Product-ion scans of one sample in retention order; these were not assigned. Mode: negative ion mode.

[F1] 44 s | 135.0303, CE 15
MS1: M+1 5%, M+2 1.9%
strong (>30%): 75.0084 99.9262 135.0318

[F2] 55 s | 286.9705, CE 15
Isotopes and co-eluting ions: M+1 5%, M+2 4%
strong (>30%): 124.0148 167.0217
medium (5-30%): 96.0201 127.9566 155.9515 206.8681
weak (<5%): 96.9625 97.0038 98.0246 123.0077 124.0783 168.0277 174.8965 190.0661 191.0188 198.8938 240.8788 253.0818

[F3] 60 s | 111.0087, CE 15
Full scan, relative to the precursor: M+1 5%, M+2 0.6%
strong (>30%): 92.8077

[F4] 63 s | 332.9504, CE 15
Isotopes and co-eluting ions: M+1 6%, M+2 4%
strong (>30%): 87.0083 96.9593 111.0075 125.0246 161.8716 161.8934 216.9079 228.9383 253.0482
medium (5-30%): 111.0109 112.0104 136.9337 141.8137 141.9783 145.0055 154.9939 166.2016 181.9354 184.8752 187.9159 191.0213 198.9775 212.9998 220.8927 228.9507 254.8604 262.3282 262.9376

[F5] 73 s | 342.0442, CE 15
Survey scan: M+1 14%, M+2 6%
strong (>30%): 89.0066 142.9654 148.0369 152.0108 166.0484 167.0341 194.0462 222.9937
medium (5-30%): 78.9618 108.0235 124.0172 128.0372 130.1130 141.0147 158.9782 166.0101 181.0189 182.9400 184.0023 185.0170 191.9320 194.0401 199.0679 204.9785 208.9523 238.0333 284.9918 296.9055

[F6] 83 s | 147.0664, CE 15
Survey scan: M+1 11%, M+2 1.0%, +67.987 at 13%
strong (>30%): 50.4448 55.6047 75.9605

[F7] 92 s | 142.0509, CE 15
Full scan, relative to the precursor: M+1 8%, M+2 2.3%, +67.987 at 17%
strong (>30%): 100.0768

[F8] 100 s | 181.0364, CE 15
strong (>30%): 69.0106 108.0097 138.0338 181.0351

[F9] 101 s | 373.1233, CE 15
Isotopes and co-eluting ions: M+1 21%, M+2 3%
strong (>30%): 102.9580 124.0146 128.9818 134.0459 137.0375 148.0432 148.9191 184.9753 194.9021 242.0357 249.0595 251.9654 277.9055 279.9525 338.1375
medium (5-30%): 117.0593 122.0359 142.0509 153.0557 156.0665 171.0671 181.0360 190.9199 206.8837 210.0427 218.9970 271.9831 325.0665

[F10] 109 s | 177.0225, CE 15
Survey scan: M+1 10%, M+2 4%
strong (>30%): 68.0243 91.0564 123.0563 146.0231 152.8195

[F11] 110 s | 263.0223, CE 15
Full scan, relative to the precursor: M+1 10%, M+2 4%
strong (>30%): 114.9451 128.0335 151.0238 152.9810 158.0609 170.0277 197.0454 220.0609
medium (5-30%): 79.9557 100.0396 134.0473 137.0246 148.0405 149.1341 150.0208 151.0395 152.9028 153.0137 171.9815 187.0504 188.0744 219.1082 223.1012 227.8484 246.0401 249.0830

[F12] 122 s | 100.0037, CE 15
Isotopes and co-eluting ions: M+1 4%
strong (>30%): 96.4310

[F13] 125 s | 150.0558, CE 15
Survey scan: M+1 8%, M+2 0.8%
strong (>30%): 55.0592 92.0268 107.0530 121.0294 123.0441 150.0544
medium (5-30%): 93.0366

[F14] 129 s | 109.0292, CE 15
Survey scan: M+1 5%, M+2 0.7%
strong (>30%): 84.9223 109.0271 109.0320

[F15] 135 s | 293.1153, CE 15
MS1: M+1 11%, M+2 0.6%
strong (>30%): 93.0318 93.0383 106.9801 115.0963 118.9424 124.0092 131.0688 132.0450 136.9461 139.0284 146.0390 148.0405 148.8920 152.0425 166.0598 166.0836 167.0705 172.9922 174.9837 195.0283 197.0767 198.0352 200.0293 200.0428 210.0438 215.7892 227.1343 235.9951

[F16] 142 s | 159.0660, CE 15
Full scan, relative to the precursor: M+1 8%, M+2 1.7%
strong (>30%): 131.0369
medium (5-30%): 97.1441 119.0505

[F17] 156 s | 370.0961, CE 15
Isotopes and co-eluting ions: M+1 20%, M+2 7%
strong (>30%): 168.1036 290.1401 370.0959
medium (5-30%): 84.0450 121.0293 291.1411
weak (<5%): 93.0346 122.0348 140.0730 146.9529 150.0931 169.1061 201.9937 289.1264 290.1038

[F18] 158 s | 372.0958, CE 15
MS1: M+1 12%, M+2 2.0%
strong (>30%): 80.9639 85.0282 129.0186 131.0706 141.0768 155.0457 159.0335 170.8846 172.0995 197.0797 244.0101 248.8284 266.9518 280.0885 286.9772 288.7428 290.1395 292.0099 292.0173 292.1444 305.1004 327.9380 332.3416 344.1572
medium (5-30%): 100.0121 129.0410 162.8927 199.0847

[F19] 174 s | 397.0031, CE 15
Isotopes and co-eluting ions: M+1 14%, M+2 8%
strong (>30%): 107.0504 187.0073
medium (5-30%): 188.0099
weak (<5%): 79.9575 108.0536 189.0029

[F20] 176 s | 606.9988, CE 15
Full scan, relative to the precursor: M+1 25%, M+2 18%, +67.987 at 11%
strong (>30%): 187.0073
medium (5-30%): 107.0504 188.0107 189.0034 397.0031 398.0062
weak (<5%): 79.9570

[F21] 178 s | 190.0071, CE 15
strong (>30%): 107.0510
medium (5-30%): 93.0334 108.0540
weak (<5%): 81.9548 105.0362 106.0424 107.0087 109.0282 109.0535 109.0581 121.0317 149.0243 150.0560

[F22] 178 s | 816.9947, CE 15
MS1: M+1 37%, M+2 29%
strong (>30%): 187.0069 397.0029
medium (5-30%): 107.0488 144.0203 331.0999 356.9666 367.8191 371.1761 394.0307 398.0023 398.0354 398.9973 430.2193 444.9764 457.1548 472.0448 475.0374 499.8080 504.2774 519.0231 526.8745 561.9863 597.1354 601.0293 644.2686 670.1533 724.9285 734.0364

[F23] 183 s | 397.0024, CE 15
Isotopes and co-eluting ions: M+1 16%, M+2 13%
strong (>30%): 159.0282 187.0045 221.0772
medium (5-30%): 100.0029 119.0504 135.0462 149.0428 153.0012 167.1107 172.9895 175.0738 187.9981 195.0965 201.0958 203.0131 203.0651 203.0732 207.0999 214.9047 220.0646 233.1180 248.9802 265.0622 279.0008 295.9419 310.0633 348.9243 383.1342

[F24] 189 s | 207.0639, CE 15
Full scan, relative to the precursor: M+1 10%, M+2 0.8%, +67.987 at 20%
strong (>30%): 101.9421 103.0566 144.9448 147.0452 207.0663
medium (5-30%): 100.9672

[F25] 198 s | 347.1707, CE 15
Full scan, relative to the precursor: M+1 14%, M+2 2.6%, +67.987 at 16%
strong (>30%): 99.0102 173.1176 204.9136 205.0920 207.9510 214.0480 269.0857 298.8970 328.8300 330.1375 347.1702
medium (5-30%): 172.9778 215.0728 215.1156 230.0223 253.0791 259.0816 260.0610 288.8543 306.8633

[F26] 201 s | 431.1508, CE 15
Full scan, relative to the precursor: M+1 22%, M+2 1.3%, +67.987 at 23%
strong (>30%): 363.1633 364.1673
medium (5-30%): 113.0245 187.1353
weak (<5%): 87.0734 114.0279 117.9364 153.0934 154.9662 216.0446 231.7353 292.0015 304.0287 365.1689 403.3774

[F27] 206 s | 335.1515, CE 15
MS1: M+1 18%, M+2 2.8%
strong (>30%): 335.1520
medium (5-30%): 96.9589 225.8704
weak (<5%): 95.9519 124.0092 138.0151 151.9225 154.0939 155.9363 157.0457 158.0623 162.0184 163.0484 165.0533 191.0996 207.0606 221.0800 226.8735 243.8784 249.0375 255.0537 255.9740 267.1623 271.8726 299.1276 302.7835 321.0143 321.9497

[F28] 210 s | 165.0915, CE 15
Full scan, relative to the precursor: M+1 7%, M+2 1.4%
strong (>30%): 164.8933

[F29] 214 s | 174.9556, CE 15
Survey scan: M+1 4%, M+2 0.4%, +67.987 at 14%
strong (>30%): 92.0472 102.9703 116.9284 149.0195

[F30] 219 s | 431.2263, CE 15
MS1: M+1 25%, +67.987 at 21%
strong (>30%): 113.0235 159.0314 237.1538 257.1382 319.9426 431.2214
medium (5-30%): 73.9448 79.9578 85.0301 96.9615 107.0106 150.9065 172.8868 207.1368 209.8447 220.9516 237.0932 257.1740 272.9252 277.0152 297.0770 322.3680 345.1553 367.1787 387.2021 388.2707

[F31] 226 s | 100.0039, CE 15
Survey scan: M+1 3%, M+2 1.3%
strong (>30%): 68.8354

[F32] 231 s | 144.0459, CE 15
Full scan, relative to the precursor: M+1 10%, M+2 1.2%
strong (>30%): 144.0437
medium (5-30%): 100.9243

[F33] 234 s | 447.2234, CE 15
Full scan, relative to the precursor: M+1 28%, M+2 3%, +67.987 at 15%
strong (>30%): 119.0500 151.0039 271.0606
medium (5-30%): 65.0025 102.9716 105.0325 107.0141 113.0248 129.0165 146.9628 149.9141 151.1157 152.0055 174.9567 175.0798 175.2088 177.0178 187.0416 215.0366 249.8365 253.1395 270.0508 271.3022 272.0641 284.0997 348.0363 385.1925 447.2197

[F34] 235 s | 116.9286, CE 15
strong (>30%): 99.9263

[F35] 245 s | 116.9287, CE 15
strong (>30%): 99.9277 105.4125 116.9268

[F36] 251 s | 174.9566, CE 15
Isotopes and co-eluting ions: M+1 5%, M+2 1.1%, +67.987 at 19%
strong (>30%): 86.9763 94.0309 118.9625 147.0794

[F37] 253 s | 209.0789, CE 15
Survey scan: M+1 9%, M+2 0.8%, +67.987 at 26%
strong (>30%): 141.0920 141.0957 163.0738 209.0805
medium (5-30%): 100.9538 113.0616 142.0961 161.0617 162.0599
weak (<5%): 142.9632 161.0562 165.0886 181.0833 182.0899 191.0686

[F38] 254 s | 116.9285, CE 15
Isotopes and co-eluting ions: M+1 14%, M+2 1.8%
strong (>30%): 99.9272 116.9319
medium (5-30%): 116.9275

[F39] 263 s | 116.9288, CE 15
strong (>30%): 102.7064 116.9296

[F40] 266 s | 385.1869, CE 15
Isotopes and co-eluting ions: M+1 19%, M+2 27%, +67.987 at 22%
strong (>30%): 225.8725 235.0954 303.8496 385.1879
medium (5-30%): 73.0300 124.0066 130.0659 137.0250 150.9148 165.0172 165.1267 180.0438 180.9231 191.1061 201.9928 204.0378 208.0139 211.1313 218.0948 225.8654 228.8903 228.9927 243.8756 265.1474 267.1595 289.0647 303.9165 343.9774

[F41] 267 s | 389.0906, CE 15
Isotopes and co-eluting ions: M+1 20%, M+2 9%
strong (>30%): 165.0179 167.0357 180.0426 195.0681 203.9955 229.9906 235.0953 250.1199
medium (5-30%): 55.0742 71.0139 83.0126 85.0285 136.0526 147.8910 152.9809 157.9778 168.0445 169.1138 170.1253 196.0395 217.0876 236.1004 242.9491 265.1438 286.7870 303.1340 335.2030 389.0925

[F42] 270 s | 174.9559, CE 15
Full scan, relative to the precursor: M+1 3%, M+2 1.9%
strong (>30%): 66.1067 133.0657 139.9450

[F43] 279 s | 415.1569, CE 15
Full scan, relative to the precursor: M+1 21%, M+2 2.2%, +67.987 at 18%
strong (>30%): 347.1705
medium (5-30%): 113.0245 346.1664 348.1718 349.1750
weak (<5%): 72.9941 85.0310 153.1247 159.8957 164.1198 172.8857 206.0450 216.0193 226.8774 251.8340 287.1518 306.1028 340.6564 346.1602 346.3199 347.1105 348.1649 348.1799 387.2162

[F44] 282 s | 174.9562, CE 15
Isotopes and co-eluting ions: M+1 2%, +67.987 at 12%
strong (>30%): 80.2376 146.9611

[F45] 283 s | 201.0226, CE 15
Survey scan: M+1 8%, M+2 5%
strong (>30%): 106.0441 121.0653 122.0689 138.9442 201.0200
medium (5-30%): 106.0403 127.1145 129.0916 157.1214 157.1270

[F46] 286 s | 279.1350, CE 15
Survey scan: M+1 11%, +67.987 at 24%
strong (>30%): 108.0472 207.8600 237.1283
medium (5-30%): 143.9163 165.0582 165.0653 167.8694 170.9992 235.1321 237.1209 238.1216 238.1309 252.0476 263.8412

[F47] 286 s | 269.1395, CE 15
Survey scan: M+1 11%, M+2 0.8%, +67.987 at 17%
strong (>30%): 135.0457 135.0495 163.0415 178.0655 193.0894
medium (5-30%): 107.0495 121.9209 137.0978 147.0821 149.1007 152.1145 156.8916 187.0099 189.0553 225.8687 230.0916 251.1291

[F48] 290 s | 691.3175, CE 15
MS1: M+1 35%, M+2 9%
strong (>30%): 345.1559
medium (5-30%): 346.1590
weak (<5%): 113.0249 347.1612

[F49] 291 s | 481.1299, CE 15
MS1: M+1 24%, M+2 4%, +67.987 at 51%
strong (>30%): 345.1549
medium (5-30%): 346.1591 367.1385 413.1426
weak (<5%): 85.0302 113.0244 116.9284 347.1593 414.1415

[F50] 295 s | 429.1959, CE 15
strong (>30%): 429.1941
medium (5-30%): 130.9656 135.0443 149.9077 380.0702
weak (<5%): 91.9140 116.9294 128.9528 160.0848 172.0809 175.1476 229.1431 235.1272 241.8450 249.0461 255.1633 257.1792 262.1190 266.8288 271.1791 328.0882 336.0540 350.0477 351.0847 412.1744

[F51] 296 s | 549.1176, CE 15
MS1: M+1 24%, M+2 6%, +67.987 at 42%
strong (>30%): 87.0096 124.0150 150.9062 158.9520 232.0641 233.8596 254.9874 272.1345 273.1347 287.8699 302.0734 305.9933 322.0018 323.0423 334.1007 345.1285 373.1259 395.8614 398.7593 411.0782 413.0230 413.2095 415.2190 434.0557 459.0700 461.5390 492.1602 534.1595

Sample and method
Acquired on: Waters SYNAPT G2-S
